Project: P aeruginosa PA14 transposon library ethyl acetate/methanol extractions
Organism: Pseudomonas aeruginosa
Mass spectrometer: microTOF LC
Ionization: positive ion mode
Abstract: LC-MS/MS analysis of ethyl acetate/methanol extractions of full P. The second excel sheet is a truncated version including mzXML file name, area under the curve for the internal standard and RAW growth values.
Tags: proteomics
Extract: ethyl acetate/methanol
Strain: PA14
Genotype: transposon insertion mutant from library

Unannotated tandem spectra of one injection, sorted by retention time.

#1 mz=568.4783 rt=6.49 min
(368.352, 100) (294.063, 72) (284.296, 52) (265.255, 32) (311.300, 31) (568.471, 23) (369.357, 20) (285.288, 16) (81.072, 14) (286.184, 12) (394.370, 12) (247.253, 11) (295.067, 10) (153.133, 10) (164.082, 9) (123.121, 9) (313.180, 9) (69.071, 8).

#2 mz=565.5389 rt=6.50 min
(294.063, 100) (368.357, 74) (284.298, 53) (95.087, 33) (265.254, 32) (311.300, 29) (247.241, 26) (163.152, 20) (149.138, 20) (125.099, 17) (153.134, 15) (283.257, 15) (563.382, 14) (177.174, 14) (266.259, 14) (167.141, 12) (248.255, 12) (113.097, 12).

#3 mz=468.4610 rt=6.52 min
(368.354, 100) (311.296, 50) (328.321, 25) (369.358, 17) (102.094, 14) (354.346, 10) (267.273, 9) (312.298, 8) (329.329, 7) (84.083, 6) (327.311, 6) (173.126, 5) (123.127, 5) (315.123, 5) (229.085, 5) (412.386, 5) (239.050, 5) (310.310, 4).

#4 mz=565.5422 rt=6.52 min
(265.254, 100) (284.295, 70) (368.354, 54) (311.290, 46) (247.239, 30) (294.067, 21) (71.087, 19) (83.087, 18) (177.165, 17) (509.075, 15) (223.199, 14) (563.373, 14) (439.200, 12) (95.091, 12) (125.117, 12) (163.142, 12) (266.260, 12) (285.294, 11).

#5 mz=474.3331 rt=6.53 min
(362.184, 100) (306.127, 38) (363.193, 33) (250.059, 17) (418.245, 15) (471.383, 15) (227.073, 12) (281.900, 12) (172.121, 10) (174.033, 10) (202.053, 10) (436.333, 10) (179.076, 10) (367.411, 10) (419.236, 10) (251.064, 9) (150.136, 9) (456.342, 8).

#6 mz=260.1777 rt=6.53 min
(186.054, 100) (175.066, 68) (147.067, 42) (188.070, 41) (161.139, 32) (189.120, 31) (190.086, 26) (172.073, 22) (258.156, 22) (120.088, 21).

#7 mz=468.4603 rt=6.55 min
(368.354, 100) (311.292, 65) (312.297, 20) (314.105, 19) (328.324, 17) (369.361, 11) (377.002, 8) (102.096, 6) (137.137, 6) (85.068, 5) (172.113, 5) (451.263, 5) (286.190, 5) (313.266, 5) (143.090, 5) (233.144, 5) (306.180, 4) (371.302, 4).

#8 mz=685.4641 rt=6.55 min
(284.303, 100) (328.222, 92) (177.115, 82) (439.200, 76) (200.046, 74) (169.016, 68) (179.140, 68) (285.022, 66) (451.277, 63) (683.399, 61) (168.040, 58) (353.303, 58) (387.343, 58) (682.433, 55) (298.057, 50) (552.315, 45) (401.272, 34).

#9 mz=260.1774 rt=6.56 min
(175.066, 100) (188.071, 31) (176.065, 23) (147.071, 18) (159.074, 17) (186.061, 15) (202.079, 10) (118.869, 7) (258.157, 6).

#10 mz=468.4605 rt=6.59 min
(368.354, 100) (311.295, 47) (328.318, 19) (369.358, 17) (85.068, 11) (314.106, 9) (312.295, 8) (102.106, 5) (216.170, 5) (208.158, 5) (465.299, 5) (465.429, 5) (145.101, 4) (164.015, 4) (313.280, 4) (378.375, 4) (272.202, 4) (310.308, 4).

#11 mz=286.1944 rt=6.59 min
(186.057, 100) (175.065, 51) (188.073, 31) (284.300, 25) (174.058, 14) (202.088, 12) (187.068, 8) (228.226, 8) (147.066, 7) (146.055, 7) (83.092, 6) (144.082, 6) (176.062, 6) (215.103, 6) (160.080, 5) (240.144, 5) (190.085, 5) (256.249, 5).

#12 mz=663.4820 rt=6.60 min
(495.264, 100) (551.325, 82) (439.201, 44) (496.270, 44) (661.483, 43) (383.137, 40) (552.331, 24) (607.388, 21) (663.475, 12) (608.392, 12) (440.208, 11) (147.120, 10) (386.237, 9) (441.195, 9) (497.271, 8) (286.174, 7) (327.089, 7) (435.227, 7).

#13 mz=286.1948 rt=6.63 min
(186.059, 100) (175.064, 24) (284.300, 22) (146.073, 17) (188.078, 12) (189.082, 11) (144.144, 8) (200.077, 8) (130.058, 8) (148.073, 7) (176.065, 7) (147.066, 7) (161.058, 7) (187.061, 7) (118.064, 7) (121.103, 7) (225.136, 7) (202.086, 6).

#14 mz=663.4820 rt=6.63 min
(495.262, 100) (551.325, 70) (439.201, 52) (496.265, 28) (607.397, 25) (661.486, 22) (552.335, 22) (383.146, 15) (440.202, 12) (497.261, 10) (307.117, 9) (608.405, 9) (327.074, 7) (385.239, 6) (184.893, 6) (252.065, 6) (471.345, 6) (235.114, 6).

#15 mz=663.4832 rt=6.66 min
(495.265, 100) (439.207, 56) (551.328, 44) (383.145, 34) (607.387, 33) (496.269, 29) (552.336, 14) (608.393, 11) (384.152, 9) (307.115, 7) (327.079, 7) (440.203, 6) (553.347, 5) (260.173, 4) (308.125, 4) (497.275, 4) (522.480, 4) (300.199, 4).

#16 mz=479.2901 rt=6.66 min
(190.042, 100) (476.314, 85) (172.113, 79) (439.108, 71) (223.076, 62) (197.083, 59) (267.128, 56) (307.118, 56).

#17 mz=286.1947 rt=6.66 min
(186.059, 100) (175.066, 80) (176.069, 29) (146.056, 27) (200.083, 18) (202.087, 13) (284.292, 11) (261.841, 11) (191.195, 10) (147.072, 10) (162.063, 10) (201.073, 10) (189.085, 10) (148.073, 9) (174.063, 9) (214.077, 9) (187.063, 8) (192.068, 8).

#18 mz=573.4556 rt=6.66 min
(82.079, 100) (270.178, 95) (353.076, 81) (385.253, 81) (110.114, 78) (543.388, 65) (288.206, 57) (324.182, 57) (240.146, 51) (287.223, 51).

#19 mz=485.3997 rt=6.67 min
(250.185, 100) (483.444, 100) (265.079, 76) (218.982, 71) (164.155, 63) (234.158, 61) (482.412, 58) (369.357, 53) (320.988, 50).

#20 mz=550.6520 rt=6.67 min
(298.348, 100) (346.330, 60) (299.358, 52) (292.191, 48) (207.085, 38) (287.255, 38) (547.414, 38) (197.145, 37) (307.319, 37) (264.177, 32) (360.359, 30) (425.366, 30).

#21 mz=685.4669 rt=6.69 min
(498.246, 100) (665.446, 95) (586.201, 92) (440.225, 87) (354.303, 85) (552.336, 82) (418.231, 80) (496.270, 72) (322.245, 70) (203.177, 67) (553.323, 67) (655.367, 67) (357.195, 65) (384.139, 65) (202.107, 62) (315.145, 62) (609.412, 62) (227.149, 60).

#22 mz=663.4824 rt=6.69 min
(495.267, 100) (551.328, 86) (439.204, 50) (383.141, 33) (552.332, 32) (607.392, 31) (496.266, 20) (497.277, 11) (440.204, 11) (608.386, 10) (327.081, 8) (384.141, 7) (307.102, 6) (441.210, 5) (553.323, 5) (166.096, 4) (147.121, 4) (251.047, 4).

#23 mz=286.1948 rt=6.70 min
(186.059, 100) (175.065, 61) (188.068, 57) (202.091, 41) (221.119, 27) (187.054, 26) (86.100, 23) (198.095, 21) (174.058, 19) (200.064, 18) (201.075, 18) (88.075, 16) (243.237, 15) (268.264, 15) (189.072, 15) (269.173, 14) (146.071, 13) (130.066, 13).

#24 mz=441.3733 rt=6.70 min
(380.384, 100) (352.680, 94) (266.107, 92) (257.097, 71) (402.288, 71) (403.298, 69) (399.274, 65) (215.169, 62) (296.334, 62) (353.675, 60) (111.086, 58) (439.310, 56) (154.058, 52) (368.156, 46) (398.372, 46) (153.086, 37) (419.301, 37).

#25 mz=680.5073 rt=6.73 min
(495.266, 100) (551.327, 66) (607.391, 57) (608.395, 54) (439.205, 53) (496.268, 46) (552.335, 35) (663.455, 32) (383.160, 19) (440.196, 18) (664.472, 14) (553.341, 13) (312.029, 10) (665.472, 9) (609.404, 9) (432.970, 9) (341.341, 8) (348.312, 8).

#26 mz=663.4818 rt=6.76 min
(495.267, 100) (551.329, 68) (439.203, 44) (383.141, 32) (607.390, 23) (552.332, 22) (496.269, 18) (440.207, 14) (384.145, 10) (327.081, 10) (608.401, 10) (497.270, 7) (553.332, 5) (441.214, 4) (251.048, 3) (147.119, 3) (364.181, 2).

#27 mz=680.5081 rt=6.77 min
(495.266, 100) (551.326, 94) (607.394, 79) (439.208, 53) (383.140, 38) (608.391, 38) (496.269, 28) (552.331, 26) (440.209, 22) (663.468, 14) (664.466, 11) (553.328, 8) (220.116, 7) (166.088, 7) (441.261, 6) (609.405, 6) (642.913, 6) (286.186, 6).

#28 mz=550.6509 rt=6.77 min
(298.348, 100) (548.619, 36) (299.346, 32) (258.172, 31) (288.189, 30) (295.151, 29) (374.186, 25) (139.085, 25) (296.353, 24) (432.455, 24) (507.366, 22) (342.273, 21) (121.054, 20) (364.376, 19) (548.511, 18).

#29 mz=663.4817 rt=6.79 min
(495.268, 100) (439.204, 66) (551.331, 57) (496.269, 33) (383.145, 25) (607.391, 21) (552.335, 18) (440.206, 13) (608.396, 9) (384.144, 9) (327.080, 6) (307.112, 4) (497.286, 4) (553.336, 4) (251.051, 3) (328.083, 3) (609.401, 2).

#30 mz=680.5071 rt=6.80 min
(551.327, 100) (495.268, 98) (607.397, 78) (439.206, 70) (383.140, 56) (663.462, 37) (608.391, 34) (552.333, 31) (496.268, 26) (327.080, 14) (440.204, 12) (664.452, 11) (676.969, 10) (642.946, 9) (87.037, 8) (441.198, 8) (553.327, 7) (384.147, 7).

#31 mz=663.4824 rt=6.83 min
(495.266, 100) (551.329, 65) (439.204, 59) (383.140, 39) (496.266, 24) (607.389, 24) (552.331, 21) (440.206, 19) (608.392, 10) (327.077, 10) (384.146, 6) (497.270, 5) (553.330, 4) (307.112, 4) (251.043, 3).

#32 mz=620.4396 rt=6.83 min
(133.090, 100) (289.159, 88) (89.060, 64) (377.225, 57) (384.064, 57) (351.198, 55) (550.976, 52) (144.075, 48) (347.243, 47) (378.203, 45) (525.309, 45) (177.116, 36) (353.231, 36) (421.235, 36) (513.384, 34) (409.144, 33).

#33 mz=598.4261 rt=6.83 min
(596.286, 100) (223.142, 51) (333.183, 40) (85.103, 37) (391.205, 37) (402.365, 37) (419.222, 36) (527.283, 36) (144.083, 34) (142.062, 33) (423.317, 32) (400.271, 27) (501.310, 27).

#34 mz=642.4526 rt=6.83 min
(166.096, 100) (421.222, 97) (130.153, 91) (311.298, 76) (133.092, 73) (333.183, 73) (611.390, 73) (623.362, 64) (525.294, 61) (199.101, 58) (640.442, 58).

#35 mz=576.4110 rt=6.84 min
(203.114, 100) (195.110, 92) (537.306, 90) (431.130, 82) (442.198, 74) (573.952, 74) (331.174, 68) (334.208, 68) (499.357, 61) (116.016, 58) (468.913, 58) (242.988, 50) (544.264, 50).

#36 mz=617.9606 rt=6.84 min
(377.237, 100) (97.100, 95) (166.095, 95) (240.956, 70) (616.443, 70) (557.413, 67) (132.989, 65) (429.292, 58) (576.550, 58) (149.138, 55) (155.104, 55) (591.197, 55) (373.163, 52) (576.887, 52).

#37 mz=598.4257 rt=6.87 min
(144.082, 100) (166.120, 97) (221.138, 89) (113.131, 86) (202.098, 81) (371.233, 81) (133.085, 72) (514.309, 64) (583.936, 64) (551.380, 61) (140.019, 58) (497.280, 58) (596.302, 58) (382.305, 53) (596.541, 53).

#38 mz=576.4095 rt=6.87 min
(374.186, 100) (487.239, 88) (525.266, 78) (538.332, 78) (305.066, 68) (347.159, 65) (89.064, 63) (203.187, 63) (244.102, 60) (385.265, 60) (178.118, 58) (537.312, 58) (529.393, 55) (368.150, 52) (464.260, 52) (351.963, 50) (340.142, 48).

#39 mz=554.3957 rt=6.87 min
(551.626, 100) (356.931, 50) (344.210, 37) (313.270, 36) (550.688, 35) (433.091, 34) (457.351, 32) (463.258, 30) (410.318, 27) (206.022, 25) (551.365, 21) (332.184, 20) (159.114, 19) (552.629, 19).

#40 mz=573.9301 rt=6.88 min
(571.441, 100) (379.333, 95) (239.139, 93) (333.195, 90) (133.085, 68) (499.357, 59) (265.179, 54) (569.334, 49).

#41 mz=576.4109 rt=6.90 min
(144.083, 100) (532.110, 93) (71.087, 83) (245.229, 81) (76.987, 76) (551.306, 69) (573.433, 67) (543.254, 55) (175.069, 50) (333.277, 48) (195.101, 45).

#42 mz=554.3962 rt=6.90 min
(551.640, 100) (552.644, 39) (551.306, 36) (89.064, 24) (298.346, 23) (186.077, 22) (306.169, 16) (183.155, 16) (552.429, 16) (95.088, 15) (295.228, 15) (299.338, 15) (419.236, 15) (525.266, 14) (288.206, 14) (483.336, 14) (465.250, 13) (550.643, 12).

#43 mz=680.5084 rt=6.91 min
(495.269, 100) (607.388, 79) (551.326, 76) (439.200, 75) (608.388, 36) (496.273, 28) (552.327, 28) (663.448, 28) (383.142, 24) (664.456, 20) (384.146, 8) (307.113, 7) (678.454, 6) (440.207, 6) (127.081, 5) (225.041, 5) (550.991, 5) (426.313, 5).

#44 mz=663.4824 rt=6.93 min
(495.268, 100) (551.330, 67) (439.204, 51) (383.142, 30) (496.269, 26) (607.392, 25) (552.334, 23) (440.207, 12) (608.391, 11) (327.083, 9) (384.143, 8) (497.272, 5) (553.334, 5) (251.051, 4).

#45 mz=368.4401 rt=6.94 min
(173.135, 100) (186.997, 74) (366.313, 68) (119.092, 56).

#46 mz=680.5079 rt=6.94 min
(495.265, 100) (551.330, 69) (607.393, 53) (439.204, 48) (663.453, 41) (496.268, 39) (383.142, 33) (552.336, 21) (608.401, 15) (664.458, 11) (440.204, 10) (665.447, 8) (553.320, 6) (384.135, 6) (445.758, 6) (353.976, 5) (328.073, 5) (307.120, 5).

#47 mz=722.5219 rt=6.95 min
(685.436, 100) (607.385, 38) (551.325, 38) (683.229, 34) (608.401, 32) (495.265, 31) (439.204, 18) (686.432, 18) (496.267, 18) (663.451, 17) (552.332, 13) (383.139, 10) (578.525, 9) (664.467, 7) (703.445, 7) (497.110, 5) (223.153, 5) (333.038, 5).

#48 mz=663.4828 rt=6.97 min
(495.268, 100) (439.206, 69) (551.331, 66) (383.143, 37) (607.394, 30) (496.273, 26) (552.335, 19) (440.207, 16) (608.396, 12) (327.081, 9) (384.146, 9) (497.269, 5) (609.403, 4) (307.118, 4) (553.338, 4) (328.084, 3) (147.118, 3) (251.049, 3).

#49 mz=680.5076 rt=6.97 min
(495.265, 100) (551.325, 74) (439.205, 72) (607.396, 55) (440.209, 50) (552.327, 50) (663.458, 34) (608.397, 30) (383.141, 24) (496.272, 21) (664.463, 17) (327.082, 10) (497.284, 9) (643.287, 8) (251.039, 8) (553.366, 8) (435.417, 8) (554.365, 8).

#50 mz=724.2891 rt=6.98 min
(685.440, 100) (686.443, 27) (683.230, 11) (551.329, 8) (495.272, 7) (439.204, 5) (607.395, 5) (685.228, 5) (552.335, 4) (684.240, 4) (667.208, 3) (608.390, 3) (383.142, 3).

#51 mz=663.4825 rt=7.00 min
(495.265, 100) (551.328, 68) (439.204, 54) (383.140, 34) (496.266, 24) (607.388, 23) (552.330, 23) (440.205, 12) (608.389, 11) (327.079, 6) (497.268, 6) (553.337, 4) (609.396, 4) (384.145, 4) (147.121, 3) (307.107, 3) (385.142, 2).

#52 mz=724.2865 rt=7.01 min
(685.438, 100) (686.443, 33) (683.230, 15) (495.266, 10) (551.327, 9) (439.195, 6) (607.391, 6) (663.449, 4) (496.267, 4) (608.393, 4) (685.230, 3) (383.146, 3) (384.153, 3) (553.318, 2) (703.446, 2) (664.448, 2) (684.243, 2) (667.207, 2).

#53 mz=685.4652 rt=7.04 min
(496.275, 100) (497.271, 62) (552.984, 35) (552.327, 31) (462.971, 30) (440.201, 29) (553.334, 25) (646.004, 24) (677.533, 20) (498.272, 18) (554.333, 18) (644.304, 18) (327.081, 18) (495.259, 18) (581.644, 18) (551.340, 17) (625.583, 16) (643.289, 15).

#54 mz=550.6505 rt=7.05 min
(298.353, 100) (296.346, 88) (511.307, 47).

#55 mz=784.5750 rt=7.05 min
(122.100, 100) (123.101, 15) (124.091, 11) (496.258, 6) (495.250, 5) (608.384, 4) (551.312, 4) (505.258, 4) (393.288, 4) (563.344, 3) (607.388, 3) (619.550, 3) (439.190, 3) (663.455, 3) (664.526, 3).

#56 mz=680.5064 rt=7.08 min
(495.268, 100) (551.325, 81) (607.390, 55) (439.205, 53) (552.322, 48) (663.451, 39) (608.393, 38) (383.145, 32) (496.268, 30) (440.210, 20) (664.460, 12) (110.141, 10) (340.342, 10) (497.277, 9) (199.191, 9) (384.138, 9) (338.346, 8) (123.125, 8).

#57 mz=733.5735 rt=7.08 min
(395.339, 100) (689.430, 69) (173.101, 67) (591.539, 65) (690.468, 61) (574.520, 45) (687.456, 45) (495.250, 41) (607.394, 41).

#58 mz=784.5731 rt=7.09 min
(122.099, 100) (123.100, 15) (495.263, 10) (439.220, 6) (124.097, 6) (780.555, 5) (122.920, 5) (607.391, 5) (414.357, 5) (607.693, 4) (327.081, 3) (664.449, 3) (781.553, 3) (764.540, 3) (349.314, 3) (551.337, 3) (449.240, 3) (552.339, 3).

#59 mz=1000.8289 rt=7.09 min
(663.456, 100) (495.266, 90) (607.390, 90) (551.328, 67) (664.454, 46) (496.268, 39) (608.392, 39) (552.334, 24) (439.204, 16) (665.460, 15) (609.393, 12) (497.274, 6) (440.202, 4) (553.328, 3) (334.178, 3) (441.207, 3) (663.963, 3) (340.396, 3).

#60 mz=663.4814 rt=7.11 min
(495.265, 100) (551.328, 71) (439.202, 60) (383.142, 37) (496.267, 30) (607.386, 27) (552.333, 23) (608.392, 13) (440.210, 11) (327.076, 8) (384.146, 5) (553.334, 5) (497.276, 5) (307.113, 3) (609.393, 3) (441.200, 2).
